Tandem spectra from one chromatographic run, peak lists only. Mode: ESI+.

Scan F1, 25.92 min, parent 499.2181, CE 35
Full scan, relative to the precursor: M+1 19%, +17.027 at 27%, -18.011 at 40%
# ++, 5-25%
248.928	251.098	319.041	433.267	437.185	444.200	479.485	480.450	490.696
# +++, above 25% of base peak
233.125	444.842	453.182	463.105	481.228

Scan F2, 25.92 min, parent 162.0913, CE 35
# +++, above 25% of base peak
144.134

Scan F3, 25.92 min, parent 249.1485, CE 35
# ++, 5-25%
126.925	133.020	137.060	139.128	175.128	178.047	185.145	189.084	193.006	212.101
# +++, above 25% of base peak
115.115	173.127	203.063	231.241

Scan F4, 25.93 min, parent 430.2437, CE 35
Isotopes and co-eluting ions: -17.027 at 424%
# ++, 5-25%
186.962	255.115	269.248	317.168	323.959	370.129	381.212	407.314	415.508	418.864
# +++, above 25% of base peak
273.134	349.124	386.233	412.254

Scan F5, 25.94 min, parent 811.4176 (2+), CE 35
# ++, 5-25%
666.131	680.983	722.798	727.999	788.287	789.127	793.571	1066.590	1164.573	1165.555	1222.424
# +++, above 25% of base peak
680.243	736.774	737.477

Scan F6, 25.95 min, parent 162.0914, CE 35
# +++, above 25% of base peak
144.117

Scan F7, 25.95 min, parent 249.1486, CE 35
# +, below 5%
144.998	169.972
# ++, 5-25%
115.110	159.148	178.056	189.125	203.155	205.107	208.148	219.241	220.019	221.028
# +++, above 25% of base peak
173.112	231.031

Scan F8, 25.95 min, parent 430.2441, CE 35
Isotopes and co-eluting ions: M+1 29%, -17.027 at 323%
# ++, 5-25%
205.104	349.960	367.196	381.888	414.849
# +++, above 25% of base peak
233.092	251.104	273.142	311.358	349.231	386.245	386.935	394.388	412.318

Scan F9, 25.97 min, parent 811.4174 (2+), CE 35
# ++, 5-25%
666.226	681.043	723.088	728.140	737.933	788.344	789.130	793.515	1066.439	1164.666	1165.539	1222.514
# +++, above 25% of base peak
680.206	736.877

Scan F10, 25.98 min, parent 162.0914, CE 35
# +++, above 25% of base peak
144.100

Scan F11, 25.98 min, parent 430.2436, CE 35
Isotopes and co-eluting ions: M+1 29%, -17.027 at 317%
# ++, 5-25%
189.204	255.264	328.205	382.097	385.292	408.343	418.360
# +++, above 25% of base peak
215.157	233.251	273.231	349.127	381.374	386.259	412.456

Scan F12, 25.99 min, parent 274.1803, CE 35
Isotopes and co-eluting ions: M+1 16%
# ++, 5-25%
160.072	169.136	193.104	217.903	220.201	253.796
# +++, above 25% of base peak
159.143	210.039	212.993	232.172	233.079	246.164	256.321	265.310

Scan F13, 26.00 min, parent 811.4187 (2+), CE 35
# +, below 5%
665.866	1166.509
# ++, 5-25%
666.523	680.983	722.983	788.525	794.023	1066.423	1164.475	1165.459	1222.565
# +++, above 25% of base peak
680.230	736.769	737.446

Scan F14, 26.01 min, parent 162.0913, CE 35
# +++, above 25% of base peak
144.113

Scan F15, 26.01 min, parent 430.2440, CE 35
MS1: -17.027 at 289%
# ++, 5-25%
235.787	311.767	346.711	359.267	366.964	370.923	388.728	421.318
# +++, above 25% of base peak
273.311	369.995	386.140	394.770	412.281	418.822

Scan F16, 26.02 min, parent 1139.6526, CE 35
# +, below 5%
1010.607
# +++, above 25% of base peak
1081.521	1121.547

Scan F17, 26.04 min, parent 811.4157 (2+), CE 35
# +, below 5%
794.476
# ++, 5-25%
666.477	722.977	728.029	788.339	789.120	793.583	1066.511	1164.526	1165.524	1166.568	1222.512
# +++, above 25% of base peak
680.355	736.948

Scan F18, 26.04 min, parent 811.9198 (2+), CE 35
# ++, 5-25%
666.226	667.061	680.159	681.500	723.165	736.269	738.015	788.809	794.227	1164.539	1165.502	1166.485
# +++, above 25% of base peak
680.862	737.264

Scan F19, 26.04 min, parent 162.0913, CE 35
# +++, above 25% of base peak
144.104

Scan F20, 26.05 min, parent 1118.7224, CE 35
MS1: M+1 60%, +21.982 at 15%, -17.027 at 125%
# +++, above 25% of base peak
957.563	959.024	1070.774	1090.629

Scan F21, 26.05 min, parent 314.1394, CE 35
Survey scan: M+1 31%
# ++, 5-25%
145.057
# +++, above 25% of base peak
177.027

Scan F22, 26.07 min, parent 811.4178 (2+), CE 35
# ++, 5-25%
666.122	680.967	722.797	723.542	728.100	802.088	1164.503	1165.504	1166.654	1222.622
# +++, above 25% of base peak
680.207	736.764	737.464	788.539

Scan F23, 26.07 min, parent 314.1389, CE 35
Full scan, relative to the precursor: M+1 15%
# ++, 5-25%
145.080
# +++, above 25% of base peak
177.053

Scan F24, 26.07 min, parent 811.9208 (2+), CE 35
# ++, 5-25%
667.047	722.940	723.542	788.819	789.452	794.111	1066.513	1165.486	1166.487	1223.482
# +++, above 25% of base peak
680.178	680.951	736.787	737.554

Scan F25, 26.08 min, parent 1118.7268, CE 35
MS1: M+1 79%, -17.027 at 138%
# ++, 5-25%
663.502	833.914	917.250	1100.201
# +++, above 25% of base peak
562.160	806.473	923.082	933.174	1030.892	1058.475

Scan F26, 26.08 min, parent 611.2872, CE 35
# ++, 5-25%
195.070	196.160	367.189	369.253	370.218	437.192	438.107	448.200
# +++, above 25% of base peak
397.247	398.256	399.317	449.328	450.343	579.178

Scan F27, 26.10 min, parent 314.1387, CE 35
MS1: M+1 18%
# ++, 5-25%
145.128
# +++, above 25% of base peak
177.032

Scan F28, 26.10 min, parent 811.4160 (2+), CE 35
# ++, 5-25%
666.179	722.820	728.088	788.340	789.014	794.069	1066.458	1164.519	1165.528	1166.509	1222.544
# +++, above 25% of base peak
680.374	736.763	737.478

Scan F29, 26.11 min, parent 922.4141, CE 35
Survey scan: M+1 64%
# ++, 5-25%
526.442	601.108	609.598	616.290	713.381	774.529	895.144
# +++, above 25% of base peak
370.001	518.833	699.993	760.484	789.973	886.482	904.543

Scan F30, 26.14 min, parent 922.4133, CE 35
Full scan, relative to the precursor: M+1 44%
# ++, 5-25%
531.121	799.368
# +++, above 25% of base peak
351.717	474.369	567.510	579.111	610.423	760.428	790.104	830.892	849.383	878.368	887.332	904.185

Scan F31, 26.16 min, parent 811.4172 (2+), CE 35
# ++, 5-25%
665.958	666.615	680.949	723.002	793.538	1066.504	1164.544	1165.537	1166.555	1222.566
# +++, above 25% of base peak
680.249	736.772	737.450	788.606

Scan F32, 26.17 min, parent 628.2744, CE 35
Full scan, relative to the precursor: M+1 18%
# ++, 5-25%
178.013	236.136	340.201	365.966	451.488	490.269	532.352	549.919	584.498	596.278
# +++, above 25% of base peak
314.258	315.268	456.994	610.430

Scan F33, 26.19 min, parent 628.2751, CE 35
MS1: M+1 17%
# ++, 5-25%
346.121	447.122	546.935	554.674	556.384	584.366	590.682	600.003	611.234
# +++, above 25% of base peak
314.212	315.093	436.186	460.763	610.281

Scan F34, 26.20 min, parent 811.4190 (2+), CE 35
# +, below 5%
1221.541
# ++, 5-25%
666.186	679.797	722.940	737.884	788.511	793.569	1066.578	1164.469	1165.545	1166.527	1222.515
# +++, above 25% of base peak
680.499	736.929

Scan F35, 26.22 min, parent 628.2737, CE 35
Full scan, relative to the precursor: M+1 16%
# ++, 5-25%
258.095	354.966	384.228	436.320	463.397	503.882	529.865	579.280	588.213	611.131	612.083
# +++, above 25% of base peak
314.230	315.253	610.251

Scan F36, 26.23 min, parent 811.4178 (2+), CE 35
# +, below 5%
801.846	1065.434
# ++, 5-25%
666.240	722.968	727.959	736.419	788.532	793.496	1066.446	1164.483	1165.531	1222.556
# +++, above 25% of base peak
680.400	737.076

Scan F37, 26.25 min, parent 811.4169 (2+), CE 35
# ++, 5-25%
666.389	680.988	722.804	788.494	793.486	1065.582	1066.476	1164.635	1165.544	1166.524	1222.636
# +++, above 25% of base peak
680.243	736.766	737.464

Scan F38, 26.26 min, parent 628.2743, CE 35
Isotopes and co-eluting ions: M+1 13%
# ++, 5-25%
415.445	419.178	436.152	466.422	564.954	569.462	576.885	580.098	609.617	611.556	619.161
# +++, above 25% of base peak
314.221	315.204	610.280

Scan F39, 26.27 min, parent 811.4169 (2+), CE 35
# ++, 5-25%
666.234	680.959	722.791	728.045	788.471	793.465	1066.470	1164.451	1165.463	1166.511	1222.532
# +++, above 25% of base peak
680.262	736.783	737.490

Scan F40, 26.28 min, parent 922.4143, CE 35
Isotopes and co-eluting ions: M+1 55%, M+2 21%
# ++, 5-25%
596.457	759.258
# +++, above 25% of base peak
441.940	724.206	730.299	760.524	798.481	814.419	818.122	904.538	905.367

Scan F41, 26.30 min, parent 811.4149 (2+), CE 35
# ++, 5-25%
666.496	680.908	723.083	727.947	793.994	1066.477	1164.483	1165.514	1166.543	1222.462
# +++, above 25% of base peak
680.263	736.794	737.441	788.485

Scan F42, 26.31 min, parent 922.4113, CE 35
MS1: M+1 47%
# ++, 5-25%
491.356	536.348	546.145	759.281	823.256	825.529	886.366
# +++, above 25% of base peak
767.759	790.008	824.392	843.334	852.744	876.144	904.430

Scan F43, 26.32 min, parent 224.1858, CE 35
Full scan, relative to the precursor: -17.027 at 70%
# +, below 5%
144.996
# ++, 5-25%
206.168	211.792
# +++, above 25% of base peak
183.022	207.130	208.043

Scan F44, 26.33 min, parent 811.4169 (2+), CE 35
# +, below 5%
728.117	1166.583
# ++, 5-25%
666.180	681.017	722.763	737.937	788.494	793.653	1066.547	1164.484	1165.484	1222.517
# +++, above 25% of base peak
680.229	736.924

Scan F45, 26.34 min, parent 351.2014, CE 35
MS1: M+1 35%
# ++, 5-25%
188.939	191.232	265.777	285.094	293.052	306.016	309.216	342.361
# +++, above 25% of base peak
145.149	160.075	162.827	313.104	315.088	333.237

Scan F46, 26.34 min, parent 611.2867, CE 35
# ++, 5-25%
195.077	196.068	366.240	367.231	369.229	437.281	438.205	448.224
# +++, above 25% of base peak
397.275	398.261	399.269	449.232	450.226	579.287

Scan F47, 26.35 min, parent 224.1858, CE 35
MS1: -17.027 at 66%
# +, below 5%
178.223
# ++, 5-25%
145.170	203.013	206.224	212.059
# +++, above 25% of base peak
182.944	207.158	208.158

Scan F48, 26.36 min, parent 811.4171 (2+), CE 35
# ++, 5-25%
666.343	679.951	722.861	728.112	788.472	793.650	1066.457	1164.416	1165.491	1166.535	1222.546
# +++, above 25% of base peak
680.580	736.753	737.571

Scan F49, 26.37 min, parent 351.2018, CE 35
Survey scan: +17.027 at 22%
# ++, 5-25%
236.105	277.182	292.352	305.026	307.033
# +++, above 25% of base peak
127.162	145.112	163.029	235.164	301.349	314.907	323.302	333.191	342.084

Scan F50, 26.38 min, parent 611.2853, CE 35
# ++, 5-25%
195.024	366.169	367.196	369.151	370.250	438.269	448.223	593.248
# +++, above 25% of base peak
397.239	398.269	399.276	449.245	450.247	579.170

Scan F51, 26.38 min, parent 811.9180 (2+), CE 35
# ++, 5-25%
666.709	681.481	722.749	723.567	736.299	737.966	788.959	794.132	1067.485	1165.569	1166.474	1223.546
# +++, above 25% of base peak
680.598	737.231

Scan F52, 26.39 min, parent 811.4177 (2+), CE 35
# ++, 5-25%
666.573	680.963	723.006	728.050	788.360	793.356	794.051	1066.363	1164.500	1165.473	1222.481
# +++, above 25% of base peak
680.217	736.752	737.470

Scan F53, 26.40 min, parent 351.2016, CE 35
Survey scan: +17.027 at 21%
# +++, above 25% of base peak
109.096	188.823	195.166	230.214	250.886	280.043	289.297	305.217	307.090	310.238	314.900	333.035	333.797	334.403

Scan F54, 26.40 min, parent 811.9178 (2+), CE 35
# ++, 5-25%
666.678	680.232	723.380	788.853	789.595	794.250	1066.522	1067.507	1165.501	1166.554	1223.569
# +++, above 25% of base peak
680.959	736.704	737.420

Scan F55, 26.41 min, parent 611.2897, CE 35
# ++, 5-25%
195.077	236.142	366.273	367.261	370.254	438.146	448.315	593.271
# +++, above 25% of base peak
397.223	398.224	399.186	449.213	450.233	579.312

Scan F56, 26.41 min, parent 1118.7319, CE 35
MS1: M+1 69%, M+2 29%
# ++, 5-25%
1050.959
# +++, above 25% of base peak
544.283	956.229	1086.568	1100.266

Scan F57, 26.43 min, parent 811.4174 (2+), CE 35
# ++, 5-25%
666.497	723.045	728.518	737.518	788.324	789.058	793.648	1066.454	1164.436	1165.515	1166.515	1222.514
# +++, above 25% of base peak
680.386	736.805

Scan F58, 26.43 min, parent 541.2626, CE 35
# +, below 5%
483.972	489.428	492.115	498.578
# ++, 5-25%
404.916	456.227	474.667	481.936	524.726	533.483
# +++, above 25% of base peak
491.304	497.740	509.678	525.654

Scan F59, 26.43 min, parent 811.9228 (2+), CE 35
# ++, 5-25%
666.520	680.189	681.437	723.511	788.782	789.551	794.202	1066.447	1165.471	1166.512	1223.596
# +++, above 25% of base peak
680.828	736.651	737.469

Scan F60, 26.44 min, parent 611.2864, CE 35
# ++, 5-25%
195.056	196.174	366.290	367.292	369.240	438.251	448.350	593.261
# +++, above 25% of base peak
397.230	398.238	399.237	449.239	450.246	579.251

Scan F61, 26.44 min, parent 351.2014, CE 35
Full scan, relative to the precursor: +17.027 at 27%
# ++, 5-25%
154.975	223.267	265.277	269.145	270.192	293.117	305.213	307.177	315.171	322.669	342.240	344.361
# +++, above 25% of base peak
333.136	333.941

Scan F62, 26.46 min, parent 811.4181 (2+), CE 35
# +, below 5%
995.326	1166.403
# ++, 5-25%
666.542	679.990	723.128	736.317	788.497	793.694	1066.460	1164.655	1165.525	1222.561
# +++, above 25% of base peak
680.698	737.005

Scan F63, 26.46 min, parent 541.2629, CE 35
# +, below 5%
404.766	407.110	489.232	528.911	529.665	533.564
# ++, 5-25%
456.261	475.007	482.137	483.899
# +++, above 25% of base peak
491.348	497.807	509.666	525.658

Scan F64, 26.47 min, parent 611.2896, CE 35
# ++, 5-25%
195.115	196.145	366.110	367.210	369.195	437.244	438.305	448.290
# +++, above 25% of base peak
397.251	398.248	399.242	449.244	450.309	579.237

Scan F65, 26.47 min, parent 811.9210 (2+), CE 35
# ++, 5-25%
666.303	666.982	680.180	723.427	728.521	794.519	1066.634	1165.495	1166.515	1223.506
# +++, above 25% of base peak
680.929	736.692	737.434	788.870

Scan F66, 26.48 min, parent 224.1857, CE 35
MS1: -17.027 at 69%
# +, below 5%
146.040	186.850	188.070	196.114	199.158	200.850
# ++, 5-25%
177.813	196.982	206.104	214.932
# +++, above 25% of base peak
183.007	207.092	208.182

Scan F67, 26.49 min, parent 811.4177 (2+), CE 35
# ++, 5-25%
666.352	679.786	722.760	727.859	788.257	788.983	793.707	1066.498	1164.483	1165.466	1222.577
# +++, above 25% of base peak
680.461	736.492	737.097

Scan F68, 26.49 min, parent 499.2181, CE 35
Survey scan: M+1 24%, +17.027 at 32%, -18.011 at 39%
# ++, 5-25%
231.065	249.089	289.116	337.253	435.200	453.240	461.190	472.353	480.389	482.127
# +++, above 25% of base peak
233.209	250.983	463.178	481.232

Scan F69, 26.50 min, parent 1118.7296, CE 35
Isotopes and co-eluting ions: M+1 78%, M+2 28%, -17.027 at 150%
# +++, above 25% of base peak
429.503	472.433	892.446	895.319	902.301	955.844

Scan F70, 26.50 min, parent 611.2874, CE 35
# ++, 5-25%
195.109	196.014	366.240	369.263	370.204	437.159	438.255	448.152
# +++, above 25% of base peak
397.177	398.203	399.302	449.191	450.195	579.283

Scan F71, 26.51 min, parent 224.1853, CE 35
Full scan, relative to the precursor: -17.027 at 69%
# +, below 5%
178.052	200.882	214.926
# ++, 5-25%
206.115
# +++, above 25% of base peak
182.978	207.103	208.063

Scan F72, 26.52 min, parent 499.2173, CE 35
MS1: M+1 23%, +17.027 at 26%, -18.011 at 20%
# ++, 5-25%
177.213	187.157	205.008	249.085	449.850	467.154	475.867	477.411	490.192
# +++, above 25% of base peak
231.069	233.203	251.000	463.033	481.115

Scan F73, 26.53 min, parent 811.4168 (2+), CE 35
# ++, 5-25%
666.145	681.436	722.743	793.591	1065.356	1066.482	1164.575	1165.541	1166.625	1222.507
# +++, above 25% of base peak
680.380	736.807	737.459	788.459

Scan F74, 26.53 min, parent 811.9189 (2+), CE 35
# +, below 5%
789.578
# ++, 5-25%
666.164	667.047	722.649	723.571	737.963	788.833	794.012	1066.444	1165.443	1166.507
# +++, above 25% of base peak
680.333	681.090	737.197

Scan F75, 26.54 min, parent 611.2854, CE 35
# ++, 5-25%
195.036	196.208	366.200	367.237	369.249	437.158	438.230	448.188
# +++, above 25% of base peak
397.227	398.231	399.209	449.230	450.222	579.243

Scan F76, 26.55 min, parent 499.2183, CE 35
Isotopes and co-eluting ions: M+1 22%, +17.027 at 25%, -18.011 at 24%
# +, below 5%
145.042
# ++, 5-25%
159.206	187.223	205.231	213.027	377.257	444.650	462.406
# +++, above 25% of base peak
230.985	233.233	249.112	250.978	463.131	480.947

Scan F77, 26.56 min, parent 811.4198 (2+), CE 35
# ++, 5-25%
666.452	679.784	722.869	793.238	794.003	1066.547	1164.645	1165.558	1166.589	1222.441
# +++, above 25% of base peak
680.591	736.756	737.497	788.511

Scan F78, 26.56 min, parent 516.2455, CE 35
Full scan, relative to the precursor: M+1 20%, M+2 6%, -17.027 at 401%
# ++, 5-25%
159.100	187.129	231.128	249.141	251.103	435.055	444.406	480.109	497.843	498.837
# +++, above 25% of base peak
233.170	445.117	462.871	481.003

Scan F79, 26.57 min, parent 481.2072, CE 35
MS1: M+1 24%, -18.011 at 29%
# +, below 5%
213.129	251.020
# ++, 5-25%
215.194	231.173	313.315	341.262	359.336	419.139	435.192	440.011	445.034
# +++, above 25% of base peak
187.241	233.228	463.064

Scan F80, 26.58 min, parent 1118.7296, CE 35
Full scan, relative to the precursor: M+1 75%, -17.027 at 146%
# ++, 5-25%
779.379	927.267
# +++, above 25% of base peak
681.141	989.141	1082.619

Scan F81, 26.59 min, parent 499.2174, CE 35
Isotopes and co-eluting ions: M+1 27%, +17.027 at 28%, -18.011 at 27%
# ++, 5-25%
187.183	230.990	249.070	377.339	392.885	439.288	445.027	453.213	477.979
# +++, above 25% of base peak
205.205	233.073	251.080	463.054	481.055

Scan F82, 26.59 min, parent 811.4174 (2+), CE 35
# +, below 5%
793.373	793.994	802.091
# ++, 5-25%
666.502	679.920	723.144	788.258	789.112	1066.504	1164.541	1165.558	1222.561
# +++, above 25% of base peak
680.566	736.924

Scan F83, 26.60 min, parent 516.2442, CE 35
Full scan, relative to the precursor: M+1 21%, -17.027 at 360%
# +, below 5%
159.207
# ++, 5-25%
187.228	215.136	231.120	248.960	250.963	444.247	480.363	498.369	499.008
# +++, above 25% of base peak
233.212	444.970	463.084	481.066

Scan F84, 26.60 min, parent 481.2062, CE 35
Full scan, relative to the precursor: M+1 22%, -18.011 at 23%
# ++, 5-25%
205.199	213.135	215.230	250.967	289.086	417.034	419.356	445.278	464.805
# +++, above 25% of base peak
187.150	233.034	435.174	462.669	463.274

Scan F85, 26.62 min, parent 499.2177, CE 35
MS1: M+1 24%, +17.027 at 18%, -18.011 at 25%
# ++, 5-25%
215.117	231.177	307.020	309.056	365.145	366.348	453.068	480.414	490.195
# +++, above 25% of base peak
233.121	249.146	250.986	463.020	481.121

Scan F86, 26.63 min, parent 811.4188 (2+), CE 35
# ++, 5-25%
666.563	680.972	723.038	727.987	737.918	788.288	789.086	793.636	1066.383	1164.535	1165.497	1222.512
# +++, above 25% of base peak
680.224	736.914

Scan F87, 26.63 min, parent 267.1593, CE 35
# ++, 5-25%
166.916	176.069	202.103	202.994	204.008	211.004	221.117	224.866	226.080	240.078
# +++, above 25% of base peak
231.134	239.066	249.162	250.204

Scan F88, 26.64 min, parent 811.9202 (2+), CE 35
# ++, 5-25%
666.012	666.802	680.086	723.461	788.848	794.143	1067.480	1164.617	1165.582	1166.537	1223.559
# +++, above 25% of base peak
680.850	736.659	737.523

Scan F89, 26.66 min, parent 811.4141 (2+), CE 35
# ++, 5-25%
666.471	680.986	722.791	728.541	788.510	793.582	1066.520	1164.523	1165.551	1166.553	1222.506
# +++, above 25% of base peak
680.244	736.727	737.457

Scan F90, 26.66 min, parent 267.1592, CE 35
# ++, 5-25%
97.068	166.104	188.229	193.033	203.100	204.148	221.143	224.990	226.049	231.144
# +++, above 25% of base peak
238.863	240.028	249.022	250.011

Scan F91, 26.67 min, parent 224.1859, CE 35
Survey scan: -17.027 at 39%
# +, below 5%
196.997	200.900	215.091
# +++, above 25% of base peak
182.999	207.026	208.067

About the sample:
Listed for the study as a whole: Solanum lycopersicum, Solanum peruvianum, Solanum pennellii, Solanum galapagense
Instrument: LTQ-FT (Thermo Fisher Scientific)
Sample: cultivar: LA1777; organism: Solanum habrochaites; tissue: fruit
Data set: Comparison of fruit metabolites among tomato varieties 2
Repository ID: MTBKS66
